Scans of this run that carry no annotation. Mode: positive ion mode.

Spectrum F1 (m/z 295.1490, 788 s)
peak_mz | 90.9771 | 123.0402 | 295.1482 | 201.1606 | 139.0290 | 257.1343 | 124.0412 | 237.0693 | 75.0417 | 226.9113 | 85.0317 | 279.1577 | 235.8741 | 71.9897 | 237.1021 | 71.9998 | 201.1980 | 196.7666 | 123.0882 | 124.0900 | 257.1919
rel_int | 100 | 55 | 52 | 47 | 46 | 43 | 40 | 39 | 39 | 35 | 26 | 18 | 18 | 10 | 6 | 6 | 5 | 4 | 3 | 3 | 3

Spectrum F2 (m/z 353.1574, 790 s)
peak_mz | 353.1566 | 239.1402 | 167.1030 | 137.0946 | 237.9065 | 114.1273 | 164.0779 | 100.0367 | 237.1125 | 191.0117 | 82.9434 | 95.1041 | 321.1902 | 335.1763 | 144.0083 | 144.1075 | 245.1577 | 235.0968 | 267.1683 | 311.1169 | 308.9927 | 85.1072 | 322.1685 | 293.3459 | 200.8479 | 337.1796 | 103.0233 | 118.1518 | 237.1551 | 100.0606 | 82.9647
rel_int | 100 | 12 | 12 | 12 | 10 | 10 | 9 | 8 | 6 | 5 | 5 | 5 | 4 | 4 | 4 | 4 | 4 | 3 | 3 | 2 | 2 | 2 | 2 | 1 | 1 | 1 | 1 | 1 | 1 | 1 | 1

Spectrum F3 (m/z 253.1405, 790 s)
peak_mz | 84.9583 | 110.0732 | 112.0747 | 253.1394 | 64.0152 | 126.0619 | 195.0635 | 93.0685 | 118.9174 | 240.9854 | 187.0310 | 189.1572 | 236.1340 | 177.1630 | 189.9600 | 64.0381 | 110.1247
rel_int | 100 | 66 | 54 | 54 | 53 | 44 | 30 | 29 | 26 | 22 | 21 | 19 | 18 | 13 | 11 | 4 | 3

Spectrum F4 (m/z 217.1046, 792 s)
peak_mz | 130.0645 | 217.1059 | 90.9756 | 178.9762 | 198.9266 | 131.0517 | 163.0356 | 173.0800 | 172.8680 | 72.0907 | 172.8838 | 154.0476 | 130.1220 | 166.1671 | 139.8909 | 137.1231
rel_int | 100 | 87 | 81 | 77 | 74 | 48 | 41 | 26 | 25 | 21 | 17 | 13 | 9 | 8 | 4 | 4

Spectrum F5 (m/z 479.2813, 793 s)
peak_mz | 479.2798 | 90.9781 | 148.9799 | 249.1586 | 221.1235 | 236.0980 | 380.2130 | 309.1621 | 283.1320 | 200.1044 | 430.9781 | 462.0590 | 372.7886 | 324.1407 | 450.2428 | 129.9872 | 349.0322 | 343.2106 | 285.0541 | 255.8884 | 383.4205 | 89.9443 | 435.7437 | 447.2277 | 344.2494 | 167.9745 | 427.7272 | 392.9972
rel_int | 100 | 10 | 9 | 9 | 7 | 7 | 7 | 6 | 6 | 6 | 6 | 5 | 5 | 4 | 4 | 3 | 3 | 3 | 2 | 2 | 2 | 2 | 1 | 1 | 1 | 1 | 1 | 1

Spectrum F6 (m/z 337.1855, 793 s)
peak_mz | 124.0363 | 320.1917 | 121.0394 | 282.2424 | 109.0346 | 210.1123 | 125.0951 | 234.8285 | 60.0430 | 251.1281 | 307.1473 | 321.1299 | 214.9138 | 191.2427 | 88.0341 | 219.8971 | 259.8005 | 250.1427 | 73.0269 | 221.7530 | 320.2700 | 277.1316 | 203.0778 | 280.9940 | 202.9341 | 320.8421 | 328.3637 | 163.0714
rel_int | 100 | 94 | 84 | 65 | 62 | 62 | 56 | 56 | 51 | 47 | 47 | 44 | 39 | 38 | 34 | 33 | 33 | 32 | 31 | 24 | 23 | 21 | 20 | 19 | 19 | 17 | 16 | 14

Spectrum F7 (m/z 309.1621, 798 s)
peak_mz | 123.0418 | 253.1410 | 279.1528 | 221.1507 | 277.1443 | 191.0661 | 280.1583 | 293.1229 | 201.8631 | 252.0915 | 252.9058 | 115.9541 | 229.0820 | 235.0178 | 293.1759 | 187.1083 | 249.1434 | 205.9942 | 247.0389 | 74.9422 | 251.1467 | 136.0734 | 292.1740 | 163.0691 | 278.1433 | 123.0879 | 112.1050 | 201.9094
rel_int | 100 | 88 | 64 | 59 | 59 | 48 | 45 | 42 | 36 | 34 | 31 | 27 | 26 | 22 | 22 | 22 | 15 | 14 | 13 | 12 | 12 | 12 | 11 | 9 | 7 | 6 | 6 | 5

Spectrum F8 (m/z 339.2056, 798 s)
peak_mz | 94.0393 | 90.9754 | 248.8894 | 136.0636 | 309.1605 | 186.0647 | 223.0942 | 101.0586 | 321.2043 | 254.8894 | 82.9456 | 261.8567 | 330.7950 | 248.9302 | 94.0792 | 305.7013 | 91.0163
rel_int | 100 | 55 | 46 | 37 | 34 | 32 | 32 | 28 | 24 | 21 | 15 | 8 | 7 | 5 | 4 | 4 | 3

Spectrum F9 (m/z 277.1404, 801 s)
peak_mz | 80.9471 | 277.1374 | 121.0982 | 242.1119 | 85.0634 | 164.9291 | 119.0842 | 140.1146 | 189.0444 | 66.0192 | 221.1130 | 198.8069 | 158.9113 | 178.0085 | 164.9627 | 157.1903 | 230.2723 | 121.1391 | 119.1295 | 189.0883 | 242.1825
rel_int | 100 | 82 | 79 | 68 | 68 | 54 | 50 | 47 | 42 | 39 | 21 | 18 | 16 | 15 | 10 | 9 | 7 | 6 | 6 | 5 | 3

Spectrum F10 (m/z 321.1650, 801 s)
peak_mz | 321.1628 | 107.0847 | 237.1073 | 283.0835 | 249.1069 | 100.9889 | 233.1139 | 289.0883 | 291.1602 | 186.9102 | 208.9326 | 279.0979 | 102.0895 | 70.0268 | 168.1011 | 207.0603 | 305.2010 | 135.0114 | 277.1998 | 317.3606 | 305.1344 | 81.9229 | 149.0556 | 116.8772 | 209.0858 | 277.2244 | 193.9172
rel_int | 100 | 62 | 53 | 50 | 45 | 44 | 44 | 39 | 36 | 36 | 34 | 34 | 32 | 30 | 30 | 28 | 27 | 24 | 22 | 20 | 18 | 13 | 12 | 10 | 8 | 5 | 5

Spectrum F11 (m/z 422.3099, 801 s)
peak_mz | 422.3064 | 363.7165 | 292.9203 | 391.1699 | 109.0257 | 89.0570 | 293.9116 | 376.3094 | 185.0476 | 406.2592 | 388.0669 | 87.0416 | 317.1896 | 297.1733 | 325.1656 | 365.2769 | 213.1240 | 174.0510 | 61.0523 | 80.9462 | 347.1795 | 333.1636 | 220.9289 | 354.3410 | 360.1082 | 124.1132
rel_int | 100 | 53 | 53 | 44 | 43 | 41 | 38 | 34 | 33 | 29 | 27 | 25 | 24 | 23 | 23 | 22 | 19 | 19 | 18 | 17 | 12 | 11 | 11 | 7 | 7 | 6

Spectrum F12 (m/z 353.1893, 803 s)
peak_mz | 353.1909 | 225.1081 | 80.9444 | 87.0518 | 136.0633 | 204.9787 | 211.0616 | 84.9581 | 277.1385 | 244.1611 | 237.0778 | 253.0138 | 295.0898 | 281.1391 | 93.0688 | 237.1069 | 90.9732 | 258.7846 | 223.2321 | 252.0955 | 209.1201 | 251.7794 | 163.0735 | 87.0835 | 251.7973 | 323.1770 | 225.1952 | 341.6591 | 80.9862
rel_int | 100 | 44 | 26 | 23 | 20 | 20 | 19 | 18 | 18 | 18 | 16 | 16 | 16 | 15 | 9 | 8 | 8 | 7 | 7 | 7 | 5 | 4 | 4 | 2 | 2 | 2 | 2 | 2 | 2

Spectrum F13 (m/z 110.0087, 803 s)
peak_mz | 78.9945 | 68.9812 | 70.5339 | 93.0561 | 73.2949
rel_int | 100 | 75 | 31 | 9 | 6

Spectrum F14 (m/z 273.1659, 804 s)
peak_mz | 68.0241 | 273.1658 | 84.9605 | 230.1145 | 200.8481 | 174.0516 | 158.9552 | 208.8216 | 206.8853 | 157.8956 | 153.1267 | 136.9327 | 128.0155 | 90.9732 | 230.1437 | 67.9226 | 195.9869 | 68.0599 | 208.8644 | 85.0015 | 196.8849
rel_int | 100 | 92 | 83 | 72 | 72 | 59 | 55 | 45 | 28 | 28 | 27 | 25 | 16 | 15 | 13 | 12 | 10 | 9 | 5 | 5 | 3

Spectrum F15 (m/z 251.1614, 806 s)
peak_mz | 85.0837 | 84.9590 | 251.1583 | 125.0950 | 110.9764 | 161.9171 | 137.0262 | 157.0985 | 123.0383 | 236.0939 | 85.0641 | 169.0528 | 70.9794 | 110.9920 | 161.9432 | 73.8888 | 85.1219 | 84.9956 | 145.9741 | 111.0237 | 125.1580 | 192.0629
rel_int | 100 | 95 | 71 | 69 | 62 | 61 | 44 | 38 | 36 | 35 | 30 | 26 | 19 | 16 | 7 | 7 | 5 | 5 | 4 | 3 | 3 | 3

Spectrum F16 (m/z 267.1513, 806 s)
peak_mz | 111.0796 | 67.0522 | 250.1451 | 185.0083 | 153.0914 | 197.0783 | 194.8786 | 209.0772 | 218.9281 | 110.0947 | 232.8999 | 209.0256 | 248.0883 | 108.0881 | 124.1171 | 218.9596 | 185.0628 | 108.1041 | 250.2075 | 67.0908 | 153.1487
rel_int | 100 | 78 | 76 | 64 | 62 | 49 | 41 | 38 | 37 | 35 | 21 | 18 | 16 | 13 | 13 | 6 | 5 | 5 | 4 | 4 | 4

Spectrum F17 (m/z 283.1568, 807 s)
peak_mz | 119.8725 | 112.1108 | 89.0599 | 123.0384 | 111.1063 | 80.9484 | 197.8882 | 84.0821 | 265.0544 | 220.8745 | 227.0574 | 169.8451 | 266.8838 | 183.9924 | 228.2150 | 93.0659 | 129.1120 | 91.0695 | 119.9058 | 271.7760 | 89.0900 | 77.0332
rel_int | 100 | 95 | 63 | 61 | 58 | 50 | 48 | 47 | 45 | 37 | 33 | 28 | 27 | 25 | 22 | 18 | 8 | 8 | 6 | 6 | 5 | 3

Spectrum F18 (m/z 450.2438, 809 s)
peak_mz | 450.2430 | 89.0601 | 209.0742 | 202.1055 | 80.9462 | 161.0563 | 88.0316 | 328.9753 | 338.8872 | 375.1764 | 103.0376 | 144.0092 | 80.0520 | 325.0973 | 395.1958 | 162.0195 | 230.8912 | 338.1554 | 247.1713 | 199.0721 | 256.7178
rel_int | 100 | 40 | 18 | 17 | 15 | 13 | 13 | 12 | 11 | 10 | 9 | 9 | 7 | 6 | 5 | 5 | 4 | 4 | 3 | 3 | 2

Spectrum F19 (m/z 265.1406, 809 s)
peak_mz | 234.1159 | 147.1156 | 172.1306 | 69.0316 | 184.8856 | 221.0568 | 191.1042 | 237.9433 | 198.9120 | 110.9735 | 234.1749 | 221.0853 | 234.1961
rel_int | 100 | 66 | 51 | 49 | 46 | 42 | 40 | 15 | 12 | 11 | 8 | 6 | 5

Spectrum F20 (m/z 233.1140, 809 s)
peak_mz | 194.9957 | 203.1552 | 175.9181 | 145.0146 | 88.0823 | 154.1449 | 125.8424 | 145.9486 | 175.0058 | 195.0769 | 145.0399 | 203.2009 | 175.9673 | 88.1092
rel_int | 100 | 68 | 67 | 50 | 48 | 12 | 10 | 9 | 8 | 8 | 7 | 6 | 4 | 4

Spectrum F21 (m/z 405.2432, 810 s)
peak_mz | 405.2437 | 99.0227 | 73.0263 | 123.0426 | 231.0948 | 234.1200 | 335.1801 | 226.8906 | 290.2016 | 290.1746 | 181.0664 | 262.0128 | 278.7872 | 350.7807 | 288.8496 | 213.2059 | 253.1382 | 349.1570 | 327.8354 | 80.9461 | 213.2622 | 276.8172 | 263.2706 | 302.3528 | 349.1843 | 234.1892
rel_int | 100 | 16 | 15 | 14 | 12 | 10 | 9 | 7 | 7 | 6 | 6 | 6 | 6 | 6 | 5 | 5 | 5 | 4 | 4 | 3 | 3 | 2 | 2 | 1 | 1 | 1

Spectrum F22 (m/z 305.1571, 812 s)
peak_mz | 305.1562 | 262.1490 | 287.1613 | 137.9960 | 90.9764 | 231.0826 | 220.1349 | 207.8265 | 155.0291 | 137.0074 | 179.0649 | 248.1259 | 287.1338 | 267.1517 | 247.0636 | 191.1013 | 89.0589 | 287.1883 | 210.7700 | 70.0529 | 262.1949 | 179.0916 | 127.9013 | 199.1297 | 247.1155 | 92.9966 | 137.1694 | 193.0914
rel_int | 100 | 12 | 9 | 9 | 8 | 8 | 7 | 7 | 7 | 7 | 7 | 5 | 5 | 5 | 5 | 5 | 5 | 2 | 2 | 1 | 1 | 1 | 1 | 1 | 1 | 1 | 1 | 1

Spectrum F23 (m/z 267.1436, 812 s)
peak_mz | 125.1293 | 125.0953 | 71.0477 | 186.1084 | 188.7974 | 81.0966 | 125.1505 | 242.8190 | 77.1054 | 113.8619 | 65.0716 | 237.7287
rel_int | 100 | 70 | 59 | 46 | 26 | 18 | 17 | 8 | 7 | 6 | 5 | 3

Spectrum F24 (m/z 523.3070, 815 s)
peak_mz | 523.3079 | 86.0961 | 181.0459 | 492.2548 | 392.2074 | 350.9637 | 410.6684 | 467.8862 | 461.7764 | 468.7593 | 130.0429 | 490.1880 | 268.8312 | 459.3245 | 325.2191 | 463.9247 | 316.3771 | 409.9011 | 86.1233 | 338.9251 | 274.2889 | 325.2357 | 64.9702 | 369.3884 | 388.1632 | 357.6621 | 317.9447
rel_int | 100 | 19 | 11 | 11 | 10 | 9 | 8 | 7 | 7 | 7 | 6 | 5 | 5 | 4 | 4 | 4 | 3 | 3 | 2 | 2 | 2 | 2 | 1 | 1 | 1 | 1 | 1

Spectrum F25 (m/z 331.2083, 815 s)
peak_mz | 331.2086 | 273.1022 | 193.0794 | 241.2271 | 268.8637 | 220.0934 | 225.8925 | 287.0578 | 80.9448 | 90.9770 | 202.1115 | 104.9318 | 205.0757 | 189.9894 | 201.8550 | 225.9070 | 273.1722 | 193.1382 | 241.2984 | 268.9280
rel_int | 100 | 24 | 15 | 13 | 12 | 7 | 7 | 6 | 5 | 5 | 5 | 4 | 3 | 3 | 3 | 2 | 1 | 1 | 1 | 1

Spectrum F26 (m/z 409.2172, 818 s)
peak_mz | 409.2167 | 391.2114 | 371.7948 | 139.0340 | 218.1153 | 327.0488 | 116.0677 | 284.8109 | 283.1471 | 265.1422 | 267.0854 | 197.1288 | 332.8412 | 255.9859 | 393.0133 | 377.2199 | 380.2392 | 334.1985 | 218.8716 | 327.8455 | 364.9027 | 125.1191 | 237.8918 | 378.2461 | 253.1383 | 371.8604 | 332.8804 | 366.1065 | 391.2816 | 116.1062 | 169.2110 | 264.0269 | 380.1792 | 267.1280
rel_int | 100 | 35 | 32 | 28 | 24 | 24 | 23 | 22 | 21 | 19 | 15 | 15 | 14 | 14 | 11 | 10 | 9 | 8 | 8 | 7 | 5 | 5 | 4 | 4 | 4 | 4 | 3 | 2 | 2 | 2 | 2 | 2 | 2 | 1

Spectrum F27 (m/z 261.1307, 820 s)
peak_mz | 261.1302 | 80.9476 | 175.9077 | 84.9594 | 153.9058 | 156.8879 | 62.9803 | 201.8615 | 64.9264 | 188.9022 | 80.9871 | 201.8995 | 229.0708
rel_int | 100 | 36 | 25 | 19 | 15 | 11 | 9 | 9 | 8 | 6 | 2 | 2 | 2

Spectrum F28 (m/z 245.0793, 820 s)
peak_mz | 133.1029 | 69.0683 | 109.1011 | 160.8981 | 133.1349 | 69.0520 | 140.9866 | 113.0806 | 140.9997
rel_int | 100 | 53 | 42 | 23 | 12 | 11 | 7 | 4 | 3

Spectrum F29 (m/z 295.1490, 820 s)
peak_mz | 233.1497 | 295.1502 | 277.1414 | 260.1500 | 218.9264 | 112.0137 | 208.1469 | 214.9165 | 96.9228 | 82.9453 | 252.1257 | 238.9156 | 81.0117 | 200.8154 | 233.1959 | 219.2633 | 208.1731 | 84.9315 | 277.1890 | 233.2282
rel_int | 100 | 89 | 62 | 58 | 49 | 48 | 38 | 35 | 30 | 28 | 23 | 16 | 14 | 11 | 9 | 9 | 8 | 5 | 4 | 4

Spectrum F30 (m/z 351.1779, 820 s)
peak_mz | 285.0672 | 80.9476 | 236.0961 | 271.8423 | 351.1738 | 215.8671 | 291.8353 | 90.9743 | 295.1477 | 163.0702 | 336.1489 | 106.0845 | 88.0804 | 242.1348 | 123.0401 | 237.1068 | 291.1542 | 217.0598 | 180.8197 | 80.9727 | 235.0954 | 237.1229 | 275.8501 | 311.2824 | 156.0628 | 98.9556 | 285.1118 | 246.0995 | 293.1321 | 271.9144 | 347.3803 | 295.1908
rel_int | 100 | 90 | 77 | 73 | 73 | 60 | 59 | 57 | 44 | 42 | 41 | 41 | 40 | 37 | 37 | 32 | 31 | 22 | 17 | 16 | 15 | 13 | 13 | 11 | 10 | 10 | 8 | 7 | 6 | 6 | 6 | 5

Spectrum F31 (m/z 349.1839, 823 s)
peak_mz | 349.1848 | 225.8355 | 174.0816 | 225.9658 | 177.0529 | 329.6730 | 264.8679 | 127.0770 | 136.1129 | 123.1152 | 267.1152 | 303.1160 | 235.0921 | 331.1858 | 225.0035 | 317.1646 | 136.0606 | 115.8628 | 312.9094 | 93.0744 | 270.2430 | 293.7520 | 291.1467 | 230.8237 | 301.9294 | 213.7879 | 123.1361 | 329.7131 | 177.0925 | 329.7394 | 225.9205 | 225.8945
rel_int | 100 | 37 | 35 | 35 | 31 | 28 | 27 | 26 | 26 | 25 | 21 | 21 | 20 | 16 | 16 | 15 | 14 | 10 | 9 | 8 | 7 | 7 | 6 | 6 | 6 | 5 | 5 | 5 | 3 | 3 | 2 | 2

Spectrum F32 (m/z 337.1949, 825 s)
peak_mz | 136.0581 | 337.1972 | 319.2463 | 240.1276 | 84.0789 | 235.0616 | 280.8364 | 223.8509 | 263.0145 | 244.8976 | 164.8732 | 247.1315 | 209.0776 | 193.1162 | 189.0458 | 135.0372 | 239.0883 | 89.9716 | 246.8867 | 102.0881 | 279.2903 | 109.0975 | 131.9261 | 168.1325 | 280.8730 | 96.8972 | 136.1110 | 319.3115 | 275.0500
rel_int | 100 | 87 | 77 | 56 | 55 | 52 | 47 | 44 | 37 | 35 | 33 | 31 | 29 | 29 | 28 | 28 | 27 | 27 | 27 | 27 | 25 | 19 | 10 | 9 | 8 | 7 | 5 | 3 | 3

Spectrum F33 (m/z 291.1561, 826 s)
peak_mz | 207.0690 | 275.1606 | 291.1536 | 251.1707 | 220.1905 | 95.0847 | 70.9804 | 252.0651 | 277.1486 | 174.0527 | 68.9966 | 177.8738 | 238.0863 | 275.1146
rel_int | 100 | 66 | 45 | 39 | 28 | 26 | 23 | 15 | 12 | 10 | 7 | 6 | 4 | 4

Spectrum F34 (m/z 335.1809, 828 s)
peak_mz | 141.0895 | 243.0829 | 275.1211 | 318.1410 | 335.1834 | 205.0807 | 318.1744 | 324.3365 | 175.1069 | 320.1821 | 129.0999 | 223.2530 | 272.2246 | 165.0877 | 290.8630 | 216.1215 | 234.1441 | 204.0520 | 319.1617 | 290.2107 | 324.3727 | 275.2635 | 275.1709 | 319.1783 | 165.1015 | 141.1429 | 205.1355
rel_int | 100 | 71 | 67 | 67 | 66 | 46 | 43 | 43 | 41 | 31 | 25 | 25 | 24 | 22 | 16 | 15 | 13 | 13 | 12 | 10 | 8 | 8 | 5 | 5 | 5 | 4 | 3

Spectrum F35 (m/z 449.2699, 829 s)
peak_mz | 449.2740 | 123.0415 | 162.0728 | 291.9201 | 335.1404 | 222.1246 | 420.7253 | 434.2224 | 414.7047 | 361.2658 | 390.2209 | 366.8136 | 336.8188 | 204.0058 | 404.8023 | 226.0121 | 336.0530 | 249.1475 | 391.9084 | 315.1115 | 394.7854 | 434.2717 | 410.1071 | 222.1574 | 420.7834
rel_int | 100 | 44 | 42 | 40 | 38 | 34 | 28 | 28 | 22 | 18 | 15 | 14 | 12 | 10 | 10 | 9 | 6 | 6 | 6 | 4 | 4 | 4 | 4 | 4 | 4

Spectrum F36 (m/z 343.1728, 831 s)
peak_mz | 343.1692 | 89.0577 | 301.1324 | 102.0893 | 273.1622 | 86.0941 | 327.1775 | 133.1009 | 64.0069 | 263.0619 | 284.1259 | 181.1231 | 270.0974 | 140.9678 | 156.0645 | 281.7606 | 185.7816 | 221.1462 | 124.0824 | 194.8824 | 78.0363 | 238.8600 | 299.2893 | 327.2362 | 140.9963 | 309.2600 | 309.7108
rel_int | 100 | 60 | 46 | 40 | 39 | 35 | 34 | 32 | 28 | 26 | 23 | 16 | 16 | 15 | 14 | 13 | 13 | 12 | 12 | 11 | 6 | 4 | 4 | 3 | 2 | 2 | 2

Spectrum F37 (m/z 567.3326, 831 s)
peak_mz | 567.3343 | 434.7125 | 138.1372 | 371.8541 | 377.1925 | 325.1600 | 287.1454 | 397.7736 | 379.9270 | 113.0592 | 496.3759 | 242.9232 | 384.8516 | 502.7490 | 482.0218 | 128.9513 | 498.9004 | 497.3870 | 523.5889 | 520.9702 | 457.3865 | 419.7255 | 438.9326 | 455.7459 | 434.8147 | 499.1880 | 455.3411 | 385.7202
rel_int | 100 | 28 | 21 | 15 | 12 | 11 | 10 | 10 | 8 | 6 | 6 | 6 | 5 | 5 | 4 | 4 | 4 | 4 | 3 | 3 | 3 | 2 | 2 | 2 | 2 | 2 | 2 | 2

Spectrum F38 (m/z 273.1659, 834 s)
peak_mz | 273.1692 | 88.0730 | 216.9363 | 147.0668 | 140.9158 | 255.0914 | 170.9242 | 123.9937 | 191.0868 | 198.9099 | 193.8239 | 257.8675 | 88.0920 | 198.9235 | 140.9484
rel_int | 100 | 38 | 35 | 35 | 34 | 23 | 22 | 22 | 21 | 12 | 11 | 7 | 6 | 5 | 2

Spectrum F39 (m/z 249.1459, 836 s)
peak_mz | 84.9596 | 146.0924 | 191.0641 | 84.0784 | 160.0709 | 205.1163 | 192.0986 | 207.1584 | 222.9185 | 137.9634 | 91.9580 | 182.8925 | 132.9030 | 191.0949 | 231.0616 | 84.9874 | 175.1100 | 146.1355 | 84.9998 | 191.1391
rel_int | 100 | 77 | 62 | 37 | 34 | 24 | 24 | 20 | 20 | 18 | 17 | 16 | 15 | 10 | 8 | 8 | 6 | 5 | 3 | 3

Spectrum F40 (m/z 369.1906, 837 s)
peak_mz | 369.1863 | 213.1385 | 351.1718 | 98.9203 | 262.8532 | 293.8481 | 170.9909 | 301.9655 | 138.0578 | 324.1248 | 165.0301 | 238.1118 | 268.1166 | 310.8755 | 195.9969 | 237.1088 | 317.1664 | 267.1573 | 163.8030 | 215.0896 | 280.2130 | 90.9744 | 237.7555 | 337.1571 | 278.1458 | 340.0023 | 337.1978 | 194.9797 | 281.7252 | 321.0002 | 282.9004 | 351.2223 | 98.9457 | 98.9626 | 294.2937 | 337.2165
rel_int | 100 | 93 | 87 | 64 | 63 | 63 | 58 | 49 | 48 | 45 | 42 | 37 | 35 | 34 | 34 | 33 | 33 | 31 | 28 | 27 | 22 | 21 | 17 | 17 | 16 | 15 | 14 | 13 | 11 | 9 | 9 | 7 | 6 | 5 | 5 | 4

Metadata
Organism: Homo sapiens
Acquired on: 6540 Q-TOF LC/MS
Time: 16 h
Material: MAIT cells (CD161+ TCR Va7.2+), intracellular extract
Treatment: unstimulated control
Project: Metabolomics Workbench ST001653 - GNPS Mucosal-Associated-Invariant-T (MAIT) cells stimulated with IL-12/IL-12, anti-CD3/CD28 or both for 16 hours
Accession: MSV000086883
